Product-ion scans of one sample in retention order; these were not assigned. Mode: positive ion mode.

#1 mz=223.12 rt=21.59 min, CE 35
96.9978 [2]
126.9573 [3]
138.9399 [2]
144.9422 [2]
149.0221 [4]
151.0895 [3]
155.0417 [2]
162.9249 [12]
165.0368 [5]
167.1636 [1]
169.0514 [3]
176.9470 [69]
179.1783 [6]
180.9490 [4]
186.9808 [33]
193.1232 [3]
195.0099 [12]
204.9140 [100]
206.0274 [2]
206.9919 [13]

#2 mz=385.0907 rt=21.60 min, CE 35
223.0829 [2]
259.0261 [6]
265.0093 [3]
276.9446 [25]
288.8870 [2]
292.8397 [2]
295.0202 [50]
297.1972 [2]
300.8463 [1]
307.0320 [11]
313.2168 [2]
318.8413 [2]
324.9969 [30]
330.7123 [6]
331.3630 [1]
336.9524 [10]
349.1354 [25]
367.0199 [100]
367.7286 [3]
368.3849 [2]
369.1864 [3]
376.4442 [8]

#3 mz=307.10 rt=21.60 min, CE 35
144.1720 [3]
145.0967 [6]
163.1221 [5]
164.0939 [20]
174.9774 [2]
183.1779 [2]
198.9297 [4]
208.9673 [3]
217.1132 [4]
225.1745 [3]
229.1716 [3]
235.0662 [5]
241.1129 [5]
242.8764 [10]
246.9471 [9]
252.9751 [5]
260.8732 [13]
271.1361 [17]
272.2015 [5]
287.7658 [2]
289.1218 [100]
298.0126 [4]

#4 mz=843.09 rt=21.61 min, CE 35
627.4958 [54]
762.5419 [100]

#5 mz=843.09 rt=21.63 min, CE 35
247.9244 [50]
500.0771 [28]
503.0063 [100]
614.5212 [52]
627.3777 [56]
762.1061 [77]
825.5769 [22]
839.3261 [57]

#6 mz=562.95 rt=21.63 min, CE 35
288.2038 [5]
341.0222 [9]
383.2561 [9]
401.2587 [9]
427.0728 [6]
432.0651 [8]
443.0612 [7]
445.4832 [5]
448.4357 [9]
451.3420 [19]
487.5762 [10]
491.3879 [7]
503.1639 [10]
506.2913 [14]
517.2579 [15]
520.2727 [7]
524.6422 [7]
535.2119 [9]
544.2311 [100]
545.2623 [74]
553.1575 [34]
554.4839 [5]

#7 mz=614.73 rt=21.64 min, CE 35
443.0779 [36]
443.8060 [61]
453.1375 [33]
488.1896 [7]
515.3114 [14]
517.3565 [27]
524.1672 [100]
532.1129 [34]
551.0480 [5]
560.2006 [30]
565.5040 [30]
569.5527 [53]
578.0374 [15]
593.6555 [13]
596.3229 [12]
599.9817 [10]
602.3840 [66]

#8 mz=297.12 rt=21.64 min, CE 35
110.9659 [4]
159.0286 [4]
164.8380 [2]
171.0814 [3]
174.9835 [1]
183.1041 [2]
201.1157 [2]
207.0455 [11]
215.1699 [2]
224.9446 [22]
231.0291 [2]
233.2516 [3]
237.0131 [9]
242.9869 [58]
251.0116 [13]
255.1162 [4]
261.0128 [60]
269.1498 [3]
277.0156 [3]
279.1047 [100]
281.1243 [11]
287.9093 [13]

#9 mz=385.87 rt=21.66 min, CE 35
127.1577 [6]
172.9251 [4]
201.0350 [5]
223.0611 [4]
248.0200 [6]
259.0986 [11]
276.8923 [8]
294.9717 [37]
296.1190 [14]
307.0818 [6]
324.9842 [13]
325.9487 [100]
328.0421 [7]
331.8266 [36]
337.1323 [5]
349.0309 [20]
367.0997 [65]
367.9336 [20]
369.4104 [9]
370.4388 [5]
373.8755 [26]
375.3745 [4]

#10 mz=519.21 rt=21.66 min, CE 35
298.7633 [11]
421.0079 [27]
429.0510 [25]
453.6835 [83]
473.0995 [6]
475.2886 [22]
481.1887 [10]
491.4896 [68]
494.0473 [9]
500.4797 [17]
501.3528 [53]
510.3222 [100]

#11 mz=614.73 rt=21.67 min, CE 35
443.0096 [59]
449.4446 [24]
452.4857 [73]
507.8804 [15]
516.0568 [41]
516.8633 [25]
553.4287 [100]
578.3278 [39]
597.3248 [32]

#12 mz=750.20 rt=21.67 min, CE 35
584.0568 [69]
599.2928 [59]
622.0200 [100]
660.3574 [86]
718.0257 [87]

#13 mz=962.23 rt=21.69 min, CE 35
458.3906 [88]
585.2728 [21]
599.6443 [32]
600.5507 [24]
705.6776 [53]
739.9883 [49]
943.4902 [100]
944.7209 [59]

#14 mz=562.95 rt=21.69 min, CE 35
254.3036 [47]
283.0114 [12]
382.0365 [15]
385.3221 [21]
397.0563 [11]
400.1096 [8]
401.2550 [63]
430.0516 [29]
431.4897 [22]
441.8004 [21]
480.9886 [28]
496.5362 [12]
509.2938 [59]
515.2946 [16]
520.8448 [35]
535.8885 [32]
538.4090 [100]
540.6323 [52]
544.5574 [91]
545.3998 [50]
550.6801 [76]
553.6348 [40]

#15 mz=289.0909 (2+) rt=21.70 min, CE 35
127.0270 [7]
144.9146 [5]
162.8792 [8]
168.8991 [4]
199.0745 [12]
207.1073 [4]
207.8828 [6]
215.3577 [3]
222.9102 [8]
226.8295 [5]
229.0931 [4]
235.2229 [8]
242.9518 [9]
253.1047 [34]
259.0134 [4]
260.9600 [12]
271.1310 [100]
277.0833 [3]
280.0403 [28]
378.7765 [3]
397.1279 [4]
414.9722 [5]

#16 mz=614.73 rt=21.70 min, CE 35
442.1006 [19]
493.9465 [34]
527.1464 [54]
546.5421 [41]
556.0623 [100]

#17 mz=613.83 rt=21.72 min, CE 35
289.9908 [8]
313.2675 [24]
396.2902 [17]
418.2305 [46]
433.1741 [9]
450.7566 [36]
451.3905 [17]
459.8566 [29]
521.0753 [10]
522.7685 [25]
523.7166 [45]
564.7957 [47]
578.3993 [14]
583.1843 [47]
586.9164 [100]
596.5248 [27]

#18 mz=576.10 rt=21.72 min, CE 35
293.9378 [16]
346.9916 [22]
395.9874 [53]
414.2350 [100]
455.9315 [47]
486.0637 [72]
509.8810 [30]
521.4738 [15]
557.8289 [16]
558.4528 [11]

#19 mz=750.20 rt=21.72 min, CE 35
226.7970 [31]
268.3128 [8]
330.4033 [100]
516.3542 [39]
668.9658 [47]

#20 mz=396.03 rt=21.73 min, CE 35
229.2050 [25]
252.1114 [7]
253.2037 [5]
254.1070 [16]
276.0612 [33]
283.1606 [4]
293.9919 [8]
300.0674 [5]
303.9494 [7]
305.8822 [86]
307.9368 [14]
320.1229 [7]
335.9300 [15]
339.2391 [9]
349.2708 [5]
360.1454 [11]
366.0297 [19]
372.1397 [7]
374.3999 [20]
378.0319 [100]
385.1540 [18]
387.7416 [37]

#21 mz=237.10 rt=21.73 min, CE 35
110.8503 [3]
112.9940 [1]
140.9393 [4]
145.1219 [3]
161.1218 [3]
162.9056 [3]
167.1211 [4]
172.9870 [13]
177.1256 [4]
182.9104 [5]
189.0674 [4]
190.9079 [11]
194.0163 [46]
195.2162 [6]
201.1183 [26]
206.9256 [2]
209.1879 [20]
219.0461 [100]
220.0972 [5]

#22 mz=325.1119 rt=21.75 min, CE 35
126.9932 [7]
135.0772 [5]
144.9242 [7]
162.9648 [14]
211.9693 [3]
217.0830 [3]
229.0900 [5]
241.1187 [7]
246.9772 [5]
252.8613 [9]
257.8639 [2]
259.1293 [10]
265.1138 [2]
268.1270 [100]
269.2141 [45]
270.9859 [23]
277.0762 [2]
289.0754 [88]
294.9697 [2]
297.3074 [2]
307.0663 [44]
310.9155 [2]

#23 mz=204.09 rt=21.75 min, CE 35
67.9763 [1]
83.8939 [2]
95.9650 [13]
96.9484 [4]
110.0641 [3]
113.9464 [73]
126.0066 [48]
126.9724 [10]
138.0439 [28]
143.9375 [64]
145.0041 [19]
149.9736 [7]
156.0963 [28]
161.9530 [7]
167.9880 [100]
185.9899 [79]
187.0570 [7]

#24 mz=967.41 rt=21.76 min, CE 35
877.6277 [100]

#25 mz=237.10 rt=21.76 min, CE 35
141.0009 [1]
147.0018 [2]
158.9148 [1]
161.0134 [1]
167.1408 [3]
175.1703 [6]
177.0753 [3]
179.0942 [2]
183.0372 [3]
191.0127 [11]
193.1204 [9]
194.0526 [22]
195.0628 [14]
196.1700 [2]
200.9837 [24]
209.1832 [11]
211.0043 [4]
219.0642 [100]
228.1530 [2]

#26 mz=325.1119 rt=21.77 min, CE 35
126.8627 [3]
134.9964 [1]
145.0517 [3]
162.9476 [7]
195.0411 [1]
212.1996 [5]
213.2021 [1]
216.9732 [1]
229.0844 [4]
234.9106 [2]
241.0460 [2]
246.9870 [3]
253.0503 [4]
265.0148 [1]
268.1828 [100]
269.2330 [31]
271.0858 [13]
288.8560 [59]
295.0020 [1]
307.0817 [18]

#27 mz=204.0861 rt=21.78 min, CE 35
59.9237 [3]
83.9537 [3]
84.8711 [3]
95.9178 [15]
97.0067 [4]
108.9686 [2]
110.0628 [2]
113.9822 [60]
121.9072 [1]
125.9186 [44]
126.9812 [10]
137.9582 [23]
143.9358 [52]
144.9763 [10]
149.9339 [5]
156.0228 [22]
162.0960 [5]
162.8591 [3]
167.9281 [100]
173.8943 [3]
185.9902 [58]
186.9952 [8]

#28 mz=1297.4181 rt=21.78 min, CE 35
533.3411 [100]
658.9821 [18]
1001.2272 [57]

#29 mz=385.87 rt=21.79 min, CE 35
173.2015 [3]
259.1651 [3]
276.9744 [12]
294.9468 [40]
296.1302 [3]
306.9109 [6]
312.7207 [3]
324.9467 [17]
325.9215 [100]
330.8544 [5]
332.0003 [27]
336.9922 [6]
339.8066 [4]
349.0608 [24]
350.2218 [5]
353.8830 [4]
361.9079 [4]
367.0090 [82]
368.0921 [28]
373.8557 [16]
376.2572 [10]
377.1643 [6]

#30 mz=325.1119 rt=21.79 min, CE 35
145.9522 [2]
200.0578 [1]
200.8145 [2]
214.9868 [3]
228.1706 [2]
229.2065 [2]
230.0920 [2]
232.0583 [1]
233.0741 [3]
241.8688 [1]
260.1163 [1]
262.2799 [1]
268.2238 [22]
269.1974 [100]
270.2657 [14]
271.9384 [6]
272.9862 [2]
289.0081 [2]
289.8748 [21]
290.9888 [6]
297.2501 [2]
308.0808 [12]

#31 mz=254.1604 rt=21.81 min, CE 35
194.0904 [62]
195.0781 [100]
212.1847 [5]
220.0300 [3]
237.0818 [53]

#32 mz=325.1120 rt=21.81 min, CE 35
96.9625 [2]
126.8710 [9]
134.9619 [2]
144.9726 [10]
162.8507 [16]
163.9167 [4]
217.0132 [2]
229.0080 [5]
234.8724 [3]
246.8350 [10]
253.1073 [11]
259.3089 [4]
265.1255 [3]
268.2055 [47]
269.0973 [35]
271.0674 [21]
277.0239 [5]
279.1432 [2]
283.8114 [3]
288.9200 [100]
295.0450 [7]
307.0807 [30]

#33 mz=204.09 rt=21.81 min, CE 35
83.9007 [5]
84.9095 [2]
95.9724 [13]
96.9380 [3]
97.9565 [1]
110.0646 [2]
113.9827 [64]
126.0160 [38]
126.9598 [10]
137.9534 [23]
143.9336 [55]
145.0358 [21]
150.0360 [5]
156.0234 [26]
161.9447 [5]
162.9008 [3]
167.9570 [100]
174.0001 [3]
185.9442 [58]
187.1087 [7]

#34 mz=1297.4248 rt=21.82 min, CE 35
652.5389 [86]
825.0535 [85]
1132.2826 [100]

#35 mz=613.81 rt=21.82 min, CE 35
307.0101 [12]
467.0504 [18]
554.4302 [100]
556.2104 [34]
567.6164 [18]

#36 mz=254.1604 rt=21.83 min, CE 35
194.0953 [66]
195.0438 [100]
212.0911 [5]
220.1011 [4]
237.0901 [53]

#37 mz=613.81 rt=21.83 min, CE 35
325.3035 [18]
370.2670 [18]
433.3716 [6]
478.5338 [22]
506.7599 [13]
516.3446 [18]
521.3017 [10]
531.0948 [30]
555.2746 [23]
556.2679 [17]
577.6520 [37]
581.1976 [21]
587.5435 [16]
591.9017 [100]

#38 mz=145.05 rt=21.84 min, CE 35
84.9365 [2]
98.9280 [18]
126.8676 [100]

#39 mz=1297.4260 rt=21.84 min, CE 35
691.2733 [100]

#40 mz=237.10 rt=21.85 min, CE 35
111.0483 [1]
145.8483 [5]
151.0541 [2]
158.9580 [16]
166.1494 [2]
175.0533 [2]
178.9911 [3]
183.1324 [3]
189.0989 [2]
191.0088 [32]
193.0184 [24]
193.9857 [46]
195.0012 [21]
197.2191 [3]
200.8979 [53]
209.0856 [21]
219.0764 [100]
221.8768 [2]
231.2569 [6]

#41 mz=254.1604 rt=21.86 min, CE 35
194.1022 [71]
195.0716 [100]
212.1734 [5]
220.0945 [4]
237.1857 [50]

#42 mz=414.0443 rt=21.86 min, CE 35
190.1976 [1]
208.0675 [1]
270.1600 [3]
293.9041 [15]
318.1241 [3]
324.1234 [100]
339.8261 [4]
354.1373 [8]
366.0189 [7]
370.6743 [2]
378.1577 [13]
384.1589 [8]
396.0098 [44]

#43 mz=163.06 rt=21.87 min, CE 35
84.9735 [3]
96.8578 [11]
114.9296 [9]
116.9764 [80]
127.0060 [13]
132.8970 [2]
134.8918 [26]
144.9442 [100]

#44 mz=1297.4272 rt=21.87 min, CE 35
1088.3545 [100]
1257.7893 [32]

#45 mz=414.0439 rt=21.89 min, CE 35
283.2848 [1]
294.0789 [25]
301.2938 [1]
306.1007 [2]
324.0345 [100]
330.2482 [2]
336.2110 [2]
354.0972 [6]
359.7851 [2]
366.1116 [9]
378.1138 [9]
384.1515 [2]
385.2328 [1]
395.9530 [33]

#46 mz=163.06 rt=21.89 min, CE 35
84.9468 [4]
96.9439 [8]
98.8606 [2]
102.8476 [7]
106.9881 [2]
115.0047 [10]
116.9566 [95]
126.8924 [15]
134.8312 [31]
144.8650 [100]

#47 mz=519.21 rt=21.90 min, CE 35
162.9207 [8]
223.0766 [23]
281.0559 [19]
345.1160 [21]
408.6625 [18]
423.4976 [31]
449.3708 [18]
458.9980 [22]
464.4608 [18]
465.8358 [53]
472.9901 [29]
474.4725 [46]
490.9580 [14]
494.4373 [21]
497.6008 [28]
499.0062 [18]
499.7598 [9]
501.0068 [100]
502.9572 [6]
506.1401 [82]
506.9788 [75]

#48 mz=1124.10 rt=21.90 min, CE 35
469.8387 [46]
722.3331 [100]
768.1832 [94]
917.1248 [24]
992.3990 [98]
1091.8507 [94]
1093.3015 [36]

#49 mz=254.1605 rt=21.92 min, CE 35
166.0849 [1]
194.1752 [56]
195.1165 [100]
196.1066 [23]
212.0716 [4]
213.0703 [2]
220.1195 [4]
221.1512 [1]
237.0651 [42]
238.1590 [15]

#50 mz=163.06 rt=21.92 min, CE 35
84.9739 [3]
88.9879 [1]
96.9688 [7]
102.9809 [7]
106.8459 [3]
114.9331 [8]
116.8899 [93]
126.8940 [14]
134.9247 [33]
144.8746 [100]

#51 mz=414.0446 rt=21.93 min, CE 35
293.9680 [16]
324.0065 [100]
354.0980 [9]
356.0728 [2]
356.8520 [2]
366.1009 [7]
368.8129 [3]
369.6517 [2]
377.1602 [4]
378.0183 [5]
383.9737 [5]
385.3047 [1]
395.2805 [7]
395.9732 [36]
396.7972 [2]
405.4553 [1]

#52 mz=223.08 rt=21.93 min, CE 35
108.9639 [3]
124.9365 [3]
139.0106 [3]
141.1563 [1]
148.9714 [5]
161.0291 [6]
162.9667 [13]
169.0428 [5]
177.0055 [68]
178.8206 [6]
181.1991 [5]
186.9514 [16]
193.2249 [4]
195.0788 [11]
200.0738 [1]
204.9211 [100]
207.0635 [14]
214.0365 [3]

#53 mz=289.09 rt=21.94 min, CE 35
127.1199 [6]
128.9933 [3]
144.9145 [6]
155.9929 [3]
163.0186 [11]
165.1547 [3]
170.1071 [2]
174.9409 [2]
177.0811 [5]
181.2154 [6]
187.0824 [2]
193.2316 [7]
203.1411 [2]
208.0235 [19]
221.0258 [4]
241.1900 [4]
242.9219 [15]
246.9860 [4]
248.0544 [2]
253.1202 [21]
271.1121 [100]
279.9094 [61]

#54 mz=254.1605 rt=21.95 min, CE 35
166.1656 [1]
194.1597 [61]
195.1115 [100]
196.1209 [23]
212.0826 [4]
213.2096 [1]
220.1799 [5]
221.1534 [1]
237.1205 [47]
238.1187 [13]

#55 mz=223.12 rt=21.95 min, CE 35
97.0437 [2]
121.1142 [1]
124.8931 [3]
126.8942 [2]
139.1601 [3]
144.9412 [6]
149.0257 [2]
151.0419 [2]
159.0346 [4]
162.8108 [11]
165.0989 [1]
168.9694 [5]
176.9021 [74]
181.0174 [5]
186.8470 [29]
192.9510 [5]
194.9659 [4]
202.1987 [3]
203.2477 [2]
205.0000 [100]
207.0797 [11]

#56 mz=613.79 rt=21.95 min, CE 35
401.2700 [100]
415.4669 [41]
455.0399 [62]
522.9944 [86]
533.2905 [62]
578.5391 [56]

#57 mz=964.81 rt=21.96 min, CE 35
814.4977 [87]
815.2612 [60]
928.1617 [100]

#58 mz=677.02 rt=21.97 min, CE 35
483.1920 [13]
505.6692 [10]
515.1719 [32]
595.2309 [56]
650.6636 [100]
658.2933 [49]
660.2794 [37]
664.6618 [67]

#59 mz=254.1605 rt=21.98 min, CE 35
166.1138 [1]
194.1009 [48]
195.0595 [100]
196.1922 [42]
212.0531 [3]
213.0929 [2]
220.1501 [4]
221.1371 [2]
237.1113 [40]
238.2026 [25]

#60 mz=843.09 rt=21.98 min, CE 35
419.7413 [22]
648.9897 [8]
680.3921 [100]
747.1972 [18]
796.6827 [15]
825.5598 [13]
826.1620 [30]

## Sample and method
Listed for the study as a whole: food metagenome, blank sample
Mass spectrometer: LTQ-FT (Thermo Fisher Scientific)
Sample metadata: food: Lactic acid bacteria beverages; organism: food metagenome
Dataset: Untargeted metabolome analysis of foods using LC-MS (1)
